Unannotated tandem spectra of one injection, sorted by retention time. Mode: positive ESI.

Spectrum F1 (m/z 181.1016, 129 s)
mz             norm. int. [%]
133.0758       100
121.0764       62
122.0834       32
121.0653       25
135.0917       18
150.0790       14
109.0774       13
103.0560       12
134.0809       11
108.9594       10

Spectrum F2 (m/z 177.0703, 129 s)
mz             norm. int. [%]
127.0501       100
95.0123        24
109.0399       16
130.0660       7
54.0332        7
128.0537       6
91.0544        5
158.0678       4
118.0643       4
97.0102        4

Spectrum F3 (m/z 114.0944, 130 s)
mz             norm. int. [%]
114.0912       100
108.9588       69
55.0537        25
96.0807        19
72.9370        18
79.0541        17
55.9350        16
90.9472        8
96.0900        7
105.9376       7

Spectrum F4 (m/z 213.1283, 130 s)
mz             norm. int. [%]
154.0863       100
100.0395       83
171.1130       80
70.0652        15
84.0447        15
211.1458       12
112.0392       11
86.0961        9
172.1161       8
72.0446        7

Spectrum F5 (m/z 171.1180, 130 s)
mz             norm. int. [%]
86.0965        100
114.0913       93
126.0910       39
98.0965        38
69.0695        31
97.0647        29
55.0176        27
72.0441        18
87.0550        13
84.0441        13

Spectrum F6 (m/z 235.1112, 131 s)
mz             norm. int. [%]
158.0617       100
130.0651       90
91.0539        70
105.0312       51
213.9292       47
146.0592       41
153.0401       40
203.9401       40
233.1280       32
219.9356       29

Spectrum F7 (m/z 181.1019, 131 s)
mz             norm. int. [%]
133.0758       100
121.0760       57
122.0836       35
135.0915       21
121.0654       18
109.0761       12
163.0866       10
150.0786       10
108.9576       8
145.0757       8

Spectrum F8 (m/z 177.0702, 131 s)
mz             norm. int. [%]
127.0505       100
95.0129        24
109.0395       14
128.0547       7
54.0334        6
130.0650       4
158.0611       4
125.0027       3
105.0692       3
175.0857       3

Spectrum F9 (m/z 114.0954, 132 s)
mz             norm. int. [%]
108.9586       100
96.0806        68
69.0695        51
79.0542        34
90.9492        27
72.9371        22
106.9653       19
53.0406        15
55.9334        14
70.9393        12

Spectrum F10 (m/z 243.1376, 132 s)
mz             norm. int. [%]
197.1281       100
86.0970        70
151.1231       45
174.0555       34
84.0443        33
225.1255       33
154.0764       19
169.1331       17
120.0799       14
198.1337       13

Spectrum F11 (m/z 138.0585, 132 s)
mz             norm. int. [%]
120.0444       100
138.0559       51
96.0437        39
116.9660       32
112.0404       28
91.0538        24
80.9444        11
94.0280        11
121.0487       11
97.0477        9

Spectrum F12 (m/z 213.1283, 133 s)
mz             norm. int. [%]
154.0861       100
171.1128       90
100.0394       82
84.0440        14
211.1433       13
112.0403       10
70.0653        10
155.0882       9
172.1151       8
130.0490       7

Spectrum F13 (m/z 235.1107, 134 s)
mz             norm. int. [%]
120.0824       100
158.0596       37
203.9392       30
114.0427       22
117.9580       21
103.0557       19
183.9166       19
130.0641       18
105.0697       17
213.9260       17

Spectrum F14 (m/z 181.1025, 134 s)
mz             norm. int. [%]
121.0758       100
133.0764       97
121.0646       52
122.0833       45
109.0768       25
135.0921       18
108.9584       17
163.0868       15
131.9738       14
103.0542       13

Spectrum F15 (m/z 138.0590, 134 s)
mz             norm. int. [%]
120.0440       100
96.0444        38
116.9657       21
112.0388       19
91.0542        14
94.0283        10
80.9447        7
121.0479       5
76.0178        5
68.0487        4

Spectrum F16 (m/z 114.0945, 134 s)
mz             norm. int. [%]
114.0909       100
108.9587       48
55.9347        19
69.0695        13
72.9356        13
55.0540        11
70.0663        11
90.9473        8
96.0079        8
96.0799        7

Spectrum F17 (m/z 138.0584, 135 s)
mz             norm. int. [%]
120.0443       100
138.0546       42
96.0441        33
112.0395       17
116.9660       15
91.0550        10
121.0500       6
94.0286        5
80.9447        4
114.9703       3

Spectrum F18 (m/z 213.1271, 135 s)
mz             norm. int. [%]
154.0859       100
100.0393       90
171.1127       89
211.1450       19
84.0441        19
70.0653        12
112.0409       10
155.0888       10
86.0963        9
130.0501       9

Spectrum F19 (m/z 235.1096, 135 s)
mz             norm. int. [%]
120.0810       100
91.0537        22
103.0538       20
207.1114       14
113.0347       14
105.0341       10
144.0800       10
121.0829       9
158.0598       9
203.9377       9

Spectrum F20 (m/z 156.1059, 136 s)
mz             norm. int. [%]
97.0070        100
98.0963        78
138.0922       73
139.0745       70
56.0492        69
125.0010       57
70.0648        53
112.0758       52
98.0602        49
94.0654        43

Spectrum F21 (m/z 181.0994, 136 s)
mz             norm. int. [%]
121.0761       100
133.0753       85
121.0650       71
122.0838       41
108.9583       25
109.0757       24
131.9729       20
135.0907       20
103.0539       14
90.9477        13

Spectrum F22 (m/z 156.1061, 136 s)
mz             norm. int. [%]
97.0075        100
139.0750       97
138.0909       96
98.0969        93
125.0026       72
56.0487        60
112.0756       47
70.0646        45
108.9609       44
95.0860        41

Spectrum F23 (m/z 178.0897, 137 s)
mz             norm. int. [%]
127.0506       100
121.0758       58
121.0656       47
95.0141        29
91.0540        22
130.0652       18
109.0403       17
118.0645       15
135.0908       12
103.0542       12

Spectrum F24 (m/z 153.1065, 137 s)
mz             norm. int. [%]
135.0916       100
123.0913       89
122.0843       39
70.0650        32
91.0546        29
80.0496        24
82.0642        21
110.0596       20
125.0688       19
139.0766       18

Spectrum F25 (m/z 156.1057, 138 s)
mz             norm. int. [%]
97.0076        100
56.0496        95
139.0750       94
138.0911       93
125.0021       66
111.0809       60
108.9580       55
98.0964        53
98.0594        45
55.9340        43

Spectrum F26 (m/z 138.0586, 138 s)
mz             norm. int. [%]
120.0439       100
138.0547       54
96.0439        33
116.9664       26
112.0393       19
91.0545        17
121.0471       9
94.0280        9
115.9704       5
80.9446        4

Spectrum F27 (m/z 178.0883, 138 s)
mz             norm. int. [%]
127.0505       100
121.0759       93
91.0538        58
121.0660       56
103.0537       43
130.0664       35
105.0714       33
178.0851       29
95.0123        26
97.0066        23

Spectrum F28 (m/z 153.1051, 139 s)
mz             norm. int. [%]
123.0920       100
135.0920       64
122.0826       44
107.0495       43
153.1043       43
127.0853       37
53.0388        32
134.0584       28
70.0645        27
84.0805        25

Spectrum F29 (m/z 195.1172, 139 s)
mz             norm. int. [%]
98.0601        100
70.0649        52
121.0656       10
99.0636        4
107.0489       3
91.0544        3
154.0736       2
135.0426       2
103.0537       2
100.0755       2

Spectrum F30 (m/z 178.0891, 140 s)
mz             norm. int. [%]
121.0644       100
121.0762       98
127.0515       87
91.0542        85
130.0641       63
178.0858       42
158.0600       36
103.0551       24
136.0743       23
109.0788       22

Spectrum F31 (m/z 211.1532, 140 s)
mz             norm. int. [%]
70.0647        100
98.0602        79
183.1498       66
86.0970        50
154.0875       48
154.0731       46
138.1274       45
171.1136       43
114.0920       43
100.0401       34

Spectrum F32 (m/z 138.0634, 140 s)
mz             norm. int. [%]
120.0437       100
116.9663       47
96.0440        25
91.0540        24
112.0394       17
94.0285        9
80.9442        9
114.9705       9
80.0496        8
110.0594       7

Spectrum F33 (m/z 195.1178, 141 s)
mz             norm. int. [%]
98.0599        100
70.0649        74
121.0652       4
71.0684        3
99.0633        3
151.1226       2
103.0539       2
80.0487        1
53.0384        1
68.0501        1

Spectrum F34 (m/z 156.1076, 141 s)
mz             norm. int. [%]
97.0065        100
139.0743       87
138.0914       75
108.9590       53
125.0026       50
56.0491        43
111.0798       41
84.0811        39
98.0596        38
127.0862       37

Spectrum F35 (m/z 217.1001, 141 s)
mz             norm. int. [%]
159.0951       100
107.0479       33
141.1006       33
194.9452       33
131.0816       32
175.0829       29
146.9617       27
198.1542       26
72.0830        26
169.1324       24

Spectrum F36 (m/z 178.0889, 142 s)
mz             norm. int. [%]
121.0643       100
91.0546        52
121.0765       50
127.0497       49
118.0651       21
80.0496        20
130.0643       19
162.0571       19
102.0506       18
103.0542       17

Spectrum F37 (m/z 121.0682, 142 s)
mz             norm. int. [%]
80.0481        100
91.0536        94
103.0548       82
105.0443       62
121.0661       58
51.0228        56
77.0383        48
108.9582       42
93.0725        41
72.9370        39

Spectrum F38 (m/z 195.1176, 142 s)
mz             norm. int. [%]
70.0649        100
98.0598        89
99.0635        4
71.0683        4
121.0649       2
151.1228       1
68.0486        1
91.0541        1

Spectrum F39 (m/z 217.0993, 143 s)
mz             norm. int. [%]
159.0909       100
169.1333       38
150.0776       36
107.0495       33
177.1109       31
110.0608       29
175.0853       29
96.0825        23
158.1152       23
108.0555       22

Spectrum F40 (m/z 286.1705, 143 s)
mz             norm. int. [%]
114.0909       100
96.0803        56
286.1684       32
115.0979       13
268.1553       11
194.1160       8
69.0700        8
153.0879       8
172.0707       8
93.0706        6

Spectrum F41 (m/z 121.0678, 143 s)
mz             norm. int. [%]
103.0523       100
108.9589       91
53.0386        84
93.0706        75
91.0553        71
121.0642       68
77.0388        46
95.0481        41
80.0492        41
105.0703       41

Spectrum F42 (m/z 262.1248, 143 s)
mz             norm. int. [%]
91.0539        100
245.0918       81
203.0826       71
175.0878       45
130.0651       42
120.0842       21
204.0849       14
147.0909       12
246.0946       12
204.0907       11

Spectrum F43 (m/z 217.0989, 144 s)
mz             norm. int. [%]
159.0897       100
190.1093       43
175.0883       36
169.1341       27
86.0960        25
187.1286       25
58.0646        24
90.9488        20
217.1026       20
194.9947       19

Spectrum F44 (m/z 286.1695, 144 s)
mz             norm. int. [%]
114.0911       100
96.0814        34
286.1733       23
268.1526       11
109.0997       6
115.0947       6
145.1007       5
133.1000       5
132.0902       5
97.0826        4

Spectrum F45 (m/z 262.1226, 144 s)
mz             norm. int. [%]
91.0541        100
245.0938       60
175.0853       53
203.0817       36
130.0651       23
120.0806       14
92.0578        10
174.9658       10
158.0578       9
176.0923       9

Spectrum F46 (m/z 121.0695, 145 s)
mz             norm. int. [%]
103.0548       100
95.0484        65
93.0699        61
91.0524        58
53.0381        56
51.0225        42
80.0486        38
105.0704       38
116.9639       38
77.0376        32

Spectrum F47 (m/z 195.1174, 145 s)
mz             norm. int. [%]
70.0650        100
98.0599        76
71.0683        4
99.0637        4
121.0660       1
68.0497        1

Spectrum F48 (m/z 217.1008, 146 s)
mz             norm. int. [%]
159.0909       100
190.1110       25
194.9414       17
190.9816       15
173.1057       13
200.1239       13
86.0962        13
159.1178       12
191.1183       12
153.0739       10

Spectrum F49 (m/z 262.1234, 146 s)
mz             norm. int. [%]
91.0538        100
203.0816       42
175.0865       35
245.0915       33
120.0799       20
147.0912       11
130.0634       10
246.0939       9
157.0704       8
130.0742       7

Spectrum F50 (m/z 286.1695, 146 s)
mz             norm. int. [%]
114.0916       100
96.0804        45
268.1562       12
212.1308       11
115.0943       9
147.1177       7
69.0684        6
107.0858       6
284.1252       5
81.0693        5

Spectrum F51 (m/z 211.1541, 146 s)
mz             norm. int. [%]
70.0647        100
183.1483       55
98.0604        44
154.0725       34
86.0966        32
138.1302       30
114.0917       25
155.1569       15
169.0746       13
194.1248       13

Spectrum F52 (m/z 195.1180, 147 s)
mz             norm. int. [%]
70.0650        100
98.0598        99
99.0632        4
71.0685        4
121.0652       4
91.0549        1

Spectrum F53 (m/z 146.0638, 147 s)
mz             norm. int. [%]
118.0651       100
91.0540        66
146.0601       65
117.0572       35
89.0379        9
119.0692       7
90.0460        7
92.0573        5
65.0387        4
97.0070        4

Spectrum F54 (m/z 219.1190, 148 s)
mz             norm. int. [%]
159.0915       100
173.1070       21
190.1096       20
137.0463       20
158.0829       17
147.0923       11
175.0937       10
194.9441       10
119.0303       9
130.0652       9

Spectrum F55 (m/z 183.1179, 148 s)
mz             norm. int. [%]
108.9584       100
159.9673       69
90.9469        61
131.9783       57
123.0913       45
165.1027       38
113.9641       36
133.0746       34
122.0834       29
97.9674        29

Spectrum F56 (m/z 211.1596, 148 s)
mz             norm. int. [%]
70.0653        100
86.0966        82
98.0600        53
114.0918       47
154.0727       44
183.1492       42
138.1285       29
155.1519       27
166.1267       15
169.0709       14

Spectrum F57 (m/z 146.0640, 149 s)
mz             norm. int. [%]
118.0649       100
91.0541        82
117.0576       37
77.0390        10
89.0382        10
53.0383        9
65.0393        7
92.0569        7
119.0713       6
105.0439       6

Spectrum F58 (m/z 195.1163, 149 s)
mz             norm. int. [%]
98.0603        100
195.1126       94
70.0652        60
121.0640       5
99.0643        4
71.0691        3
135.0432       2
91.0544        1
107.0495       1
103.0532       1

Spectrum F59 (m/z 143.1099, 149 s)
mz             norm. int. [%]
91.0542        100
117.0568       64
118.9662       50
143.1067       44
118.0638       42
126.9680       38
125.0952       34
71.0485        33
90.9473        32
116.9655       28

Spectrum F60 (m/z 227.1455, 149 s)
mz             norm. int. [%]
86.0601        100
181.9505       30
114.0923       26
146.9606       14
199.1447       10
55.9352        10
86.0971        10
136.9535       9
181.1342       9
204.9654       7

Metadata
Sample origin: Salinispora arenicola
Acquired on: QToF Bruker Impact 2
Medium: A1 solid agar medium
Setting: solid culture
Time: 14 days
Material: culture extract
Extract: ethyl acetate
Strain: SH-78
Dataset: Salinispora Arenicola Culture Solide 14 jours Acetate
